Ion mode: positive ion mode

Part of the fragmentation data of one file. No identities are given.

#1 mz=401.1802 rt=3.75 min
- main peaks: 85.028, 140.001, 183.065, 221.117, 221.143, 239.126, 360.906, 379.350

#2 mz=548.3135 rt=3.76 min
- main peaks: 72.974, 79.054, 81.070, 82.978, 89.091, 93.070, 95.086, 105.070, 107.086, 121.101, 419.150

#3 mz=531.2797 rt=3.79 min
- main peaks: 80.984, 107.085, 125.096, 167.107, 174.003, 215.115, 304.245, 322.088, 509.231, 510.736

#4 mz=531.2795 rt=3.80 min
- main peaks: 69.930, 97.942, 107.086, 167.106, 232.217, 305.085, 528.771

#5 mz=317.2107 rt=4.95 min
- main peaks: 54.985, 121.101, 161.095, 191.107, 215.143, 259.170, 317.209

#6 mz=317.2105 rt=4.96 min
- main peaks: 93.887, 116.929, 117.948, 154.923, 156.004, 172.087, 190.136, 200.028
